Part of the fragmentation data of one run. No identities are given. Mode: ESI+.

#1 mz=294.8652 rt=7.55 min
++++ (50-100%): [90.9930]
+++ (15-50%): [158.9940 225.0000]
++ (4-15%): [73.0340 81.0201 84.0760 123.1070 143.1031 145.0600 202.1100 216.1890 227.0090]
+ (0-4%): [56.9651 64.9350 85.0630 99.0561 193.1290]

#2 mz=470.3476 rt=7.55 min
++++ (50-100%): [102.1021]
+++ (15-50%): [81.0370 169.1530 217.0190]
++ (4-15%): [58.9510 82.9100 87.0231 90.9240 123.0271 154.9661 168.1920 184.1911 192.9071 206.8261 208.8561 260.9460 272.9261 302.2440 328.8260 329.1541 330.0350 453.1281]

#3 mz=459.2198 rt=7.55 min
++++ (50-100%): [149.0190 167.0630 221.0800 225.0081 238.9910 298.9901]
+++ (15-50%): [73.0071 91.0231 123.0280 135.0210 137.1230 197.0440 216.1180 254.9780 264.9701 280.9810 295.1740 323.0990]
++ (4-15%): [82.8780 142.8131 180.9520 284.9670]

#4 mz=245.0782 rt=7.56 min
++++ (50-100%): [84.0400 145.0410 227.1131]
+++ (15-50%): [54.9701 64.9061 80.9750 85.0090 86.0840 98.9960 102.0830 105.0330 115.0050 126.0140 133.0740 144.1151 160.9861 163.0650 177.1270 185.0230 201.9980 204.0250 222.0770]

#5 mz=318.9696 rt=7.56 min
++++ (50-100%): [80.9331 135.0291 203.0910]
+++ (15-50%): [82.9040 138.9471]
++ (4-15%): [64.8890 90.9820 98.9550 120.8981 123.1530 142.9760 144.9620 182.9391 190.8651 191.1830 192.9100 198.8921 200.9621 202.0200 251.0540 258.8610 261.2111]

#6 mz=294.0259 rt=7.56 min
++++ (50-100%): [81.0000 102.0670 123.0580 163.9900 175.9561 202.0250 203.0730 225.9660]
+++ (15-50%): [56.9581 58.0210 82.9331 101.0801 103.1041 119.9450 124.0220 142.9580 144.8880 157.0350 161.0201 218.0480 244.1590 276.1860]

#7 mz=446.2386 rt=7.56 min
++++ (50-100%): [99.0280 360.0161]
+++ (15-50%): [72.9901 91.0540 102.0971 123.1210 149.0021 202.1180 203.1400 246.0340 342.0200 359.0580]
++ (4-15%): [81.0200 149.9840 166.9330 176.0911 204.1271 225.0700 324.8061 326.0370 344.0440 346.1051]

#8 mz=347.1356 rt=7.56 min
++++ (50-100%): [80.8860 102.0701]
+++ (15-50%): [82.9650 90.9221 103.0740 123.0780 124.1300 142.9801 210.9270 220.9120 224.1030 230.8890 246.1140 247.0950 287.0410 288.9450]
++ (4-15%): [104.9370 134.9630 158.9241 218.9411 271.0280 279.0050]

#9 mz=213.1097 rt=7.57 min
++++ (50-100%): [69.0390 82.9741 131.0580 146.9710 149.0201]
+++ (15-50%): [54.9561 56.9830 81.0410 95.0130 97.0550 99.0640 104.0050 107.0670 109.1370 111.0510 132.9380 150.9910 152.9760 156.9931 171.0341 185.0860 195.0640]

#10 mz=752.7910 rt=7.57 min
++++ (50-100%): [216.9310 218.8410 226.9290]
+++ (15-50%): [158.9370 286.9111 344.8310 352.8081 354.8490 412.8650 422.9081 442.9270 462.8150 481.0511 520.7870 548.8840 576.8430]
++ (4-15%): [90.9150 232.8781 276.8180 284.9991 294.8730 364.9140]

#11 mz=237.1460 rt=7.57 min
++++ (50-100%): [56.9270 81.0470 90.9450 94.9890 109.0360 121.0830 177.0030 179.0740 220.0630]
+++ (15-50%): [58.8971 82.9840 89.0061 105.0190 123.0440 133.1290 137.0181 140.9221 149.0580 159.0340 163.0630 191.1350 201.0930]

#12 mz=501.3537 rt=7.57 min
++++ (50-100%): [102.1161 401.2000]
+++ (15-50%): [80.8911 123.0240 184.0850 200.0861 202.9050 255.1460 257.0721 320.9890 471.3801]
++ (4-15%): [58.9650 82.9641 190.9730 214.8890 216.7591 249.0430 329.0081 356.0340 364.8680 427.0390 443.2750]

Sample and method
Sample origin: Homo sapiens
Acquired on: Orbitrap Eclipse
Material: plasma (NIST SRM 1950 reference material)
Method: MS/MS in quadrupole linear ion trap
Study: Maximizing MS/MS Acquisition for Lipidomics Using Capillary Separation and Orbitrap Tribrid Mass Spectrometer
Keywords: lipidomics, nanoLC, tribrid instrument
MassIVE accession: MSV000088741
